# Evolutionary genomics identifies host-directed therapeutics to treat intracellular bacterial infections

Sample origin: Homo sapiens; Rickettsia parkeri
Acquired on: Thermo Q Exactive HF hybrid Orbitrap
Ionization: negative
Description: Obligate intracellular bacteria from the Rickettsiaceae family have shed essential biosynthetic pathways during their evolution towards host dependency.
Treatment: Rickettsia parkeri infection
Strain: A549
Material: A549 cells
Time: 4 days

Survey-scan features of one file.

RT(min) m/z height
0.54 223.1335 2.2e5
0.55 502.0143 2.1e5
0.56 239.1286 1.4e6
0.57 429.0800 1.6e6
0.57 249.1494 6.0e5
0.57 492.0761 3.2e5
0.58 241.1443 2.4e5
0.59 365.1182 2.1e5
0.60 341.9849 6.8e5
0.60 285.2070 2.6e5
0.60 283.1914 2.4e5
0.60 243.1963 4.9e5
0.60 421.2682 2.4e5
0.61 240.1602 3.2e5
0.62 375.2418 4.8e5
0.62 453.2586 2.7e5
0.63 289.1843 2.9e5
0.63 445.1869 6.6e5
0.64 241.1806 3.0e5
0.65 449.3272 2.1e5
0.65 279.1964 2.1e5
0.66 275.1654 4.2e5
0.66 359.1839 2.1e5
0.67 278.1840 1.5e6
0.68 255.1964 6.4e5
0.68 309.2798 1.9e5
0.68 508.1822 7.5e5
0.68 269.2122 6.1e5
0.68 347.1507 3.1e5
0.68 257.2120 2.0e5
0.69 491.1922 5.6e5
0.69 350.1253 3.2e5
0.70 505.2081 7.8e5
0.70 481.1633 7.7e5
0.70 475.1973 5.0e5
0.70 489.2131 8.7e5
0.70 416.0219 4.3e5
0.70 402.0060 3.1e5
0.70 233.1543 2.3e5
0.70 333.2071 2.5e5
0.72 345.2645 3.6e5
0.72 281.2122 5.0e5
0.73 562.9572 2.4e5
0.73 311.9746 4.4e5
0.73 243.1962 2.6e5
0.75 284.2230 3.3e5
0.78 489.2132 1.1e6
0.78 475.1972 7.4e5
0.78 465.1685 5.2e5
0.78 472.1976 5.0e5
0.79 492.1878 2.0e5
0.81 271.2279 8.7e5
0.82 619.2895 5.8e5
0.82 279.1635 2.4e5
0.83 313.1644 2.8e5
0.83 396.1459 2.0e5
0.83 309.1741 1.1e6
0.84 393.1718 3.0e5
0.86 235.1700 2.7e5
0.87 343.2277 5.0e5
0.89 555.2729 2.2e5
0.90 595.2895 2.7e5
0.92 319.2277 6.1e5
0.93 353.2003 6.1e5
0.94 434.2369 3.2e5
0.95 512.2996 4.5e5
0.96 526.3154 5.1e5
0.96 479.2837 7.1e5
0.96 498.2629 7.5e5
0.98 421.2268 2.5e5
0.99 407.1872 2.7e5
1.00 397.2263 3.7e5
1.00 410.1617 2.1e5
1.02 321.2433 4.1e5
1.04 526.3152 4.5e5
1.04 512.2992 3.6e5
1.05 354.1502 8.7e5
1.05 356.2052 4.9e5
1.05 441.2525 2.7e5
1.06 474.2624 8.6e5
1.06 571.2890 4.9e5
1.06 353.2306 4.2e5
1.06 398.1399 3.9e5
1.06 456.2786 2.3e5
1.06 339.2148 2.1e5
1.06 703.3080 1.9e5
1.07 225.2218 3.8e5
1.07 522.2837 1.0e6
1.07 345.2431 4.2e5
1.07 662.9514 3.4e5
1.07 608.3754 2.8e5
1.08 597.3050 7.9e5
1.09 388.1552 9.0e5
1.09 451.2661 3.2e5
1.10 226.0539 2.8e5
1.11 538.3152 1.9e6
1.12 579.3184 1.0e6
1.12 757.5181 9.8e5
1.13 604.3316 1.9e6
1.13 779.4649 5.5e5
